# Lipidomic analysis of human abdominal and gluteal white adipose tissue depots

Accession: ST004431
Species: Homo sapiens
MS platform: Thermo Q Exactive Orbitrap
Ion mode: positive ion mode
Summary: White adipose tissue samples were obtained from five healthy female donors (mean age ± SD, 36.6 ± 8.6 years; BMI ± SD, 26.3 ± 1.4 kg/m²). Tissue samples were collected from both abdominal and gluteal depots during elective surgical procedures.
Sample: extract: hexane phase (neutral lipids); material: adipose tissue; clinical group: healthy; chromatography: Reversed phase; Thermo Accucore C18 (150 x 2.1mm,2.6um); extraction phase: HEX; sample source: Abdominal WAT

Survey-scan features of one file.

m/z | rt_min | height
895.774 | 23.25 | 1.1e6
591.572 | 23.25 | 1.1e6
565.522 | 23.29 | 8.5e5
887.748 | 23.29 | 6.0e5
949.820 | 23.29 | 5.1e5
1031.824 | 23.29 | 5.0e5
950.826 | 23.29 | 5.0e5
1101.983 | 23.29 | 4.9e5
909.751 | 23.29 | 3.7e5
813.734 | 23.29 | 3.0e5
550.493 | 23.29 | 3.0e5
586.543 | 23.29 | 2.5e5
314.278 | 23.29 | 2.2e5
989.852 | 23.34 | 1.6e6
892.927 | 23.34 | 1.4e6
822.793 | 23.34 | 6.8e5
980.815 | 23.34 | 5.8e5
893.911 | 23.34 | 5.7e5
549.489 | 23.34 | 4.7e5
430.377 | 23.34 | 3.0e5
900.840 | 23.34 | 2.4e5
352.898 | 23.34 | 1.9e5
870.761 | 23.38 | 1.7e6
970.883 | 23.38 | 1.5e6
1010.914 | 23.38 | 1.4e6
591.537 | 23.38 | 1.3e6
965.778 | 23.38 | 1.3e6
593.552 | 23.38 | 9.8e5
619.568 | 23.38 | 4.7e5
955.749 | 23.38 | 4.1e5
362.226 | 23.38 | 4.0e5
640.465 | 23.38 | 3.4e5
563.506 | 23.38 | 3.2e5
253.217 | 23.38 | 3.1e5
658.512 | 23.38 | 2.4e5
291.196 | 23.38 | 2.2e5
848.810 | 23.42 | 1.4e6
395.365 | 23.42 | 1.0e6
862.788 | 23.42 | 6.5e5
797.744 | 23.42 | 4.8e5
1033.765 | 23.42 | 3.4e5
855.778 | 23.42 | 3.1e5
368.426 | 23.42 | 2.8e5
314.148 | 23.42 | 2.3e5
923.873 | 23.42 | 2.1e5
251.001 | 23.42 | 1.9e5
881.759 | 23.47 | 9.5e5
430.915 | 23.47 | 7.5e5
362.927 | 23.47 | 6.6e5
766.694 | 23.47 | 4.1e5
659.599 | 23.47 | 3.9e5
259.154 | 23.47 | 2.7e5
453.327 | 23.47 | 2.5e5
681.486 | 23.47 | 1.9e5
565.556 | 23.51 | 1.2e6
847.760 | 23.51 | 8.9e5
1022.794 | 23.51 | 7.7e5
429.374 | 23.51 | 7.0e5
966.888 | 23.51 | 6.3e5
908.780 | 23.51 | 3.5e5
285.243 | 23.51 | 2.6e5
945.827 | 23.51 | 2.3e5
527.436 | 23.51 | 2.1e5
699.257 | 23.51 | 1.8e5
932.741 | 23.55 | 1.6e6
962.898 | 23.55 | 1.5e6
793.765 | 23.55 | 1.3e6
631.567 | 23.55 | 1.0e6
855.744 | 23.55 | 3.6e5
419.248 | 23.55 | 3.3e5
464.360 | 23.55 | 3.3e5
291.254 | 23.55 | 3.2e5
888.804 | 23.55 | 2.7e5
819.727 | 23.55 | 2.2e5
764.678 | 23.55 | 2.1e5
256.264 | 23.55 | 1.8e5
556.861 | 23.55 | 1.5e5
933.995 | 23.60 | 8.3e5
1141.790 | 23.60 | 5.1e5
1064.771 | 23.60 | 2.9e5
998.777 | 23.60 | 2.5e5
531.409 | 23.60 | 2.3e5
309.228 | 23.60 | 2.3e5
311.258 | 23.60 | 2.1e5
772.544 | 23.60 | 2.0e5
257.190 | 23.60 | 1.9e5
536.167 | 23.60 | 1.4e5
1073.792 | 23.64 | 8.6e5
995.783 | 23.64 | 7.8e5
933.021 | 23.64 | 6.4e5
1004.916 | 23.64 | 5.4e5
740.678 | 23.64 | 2.8e5
767.697 | 23.64 | 2.6e5
584.475 | 23.64 | 2.5e5
728.518 | 23.64 | 2.3e5
880.757 | 23.64 | 1.7e5
280.236 | 23.64 | 1.5e5
644.496 | 23.64 | 1.3e5
893.797 | 23.69 | 1.6e6
1129.014 | 23.69 | 1.6e6
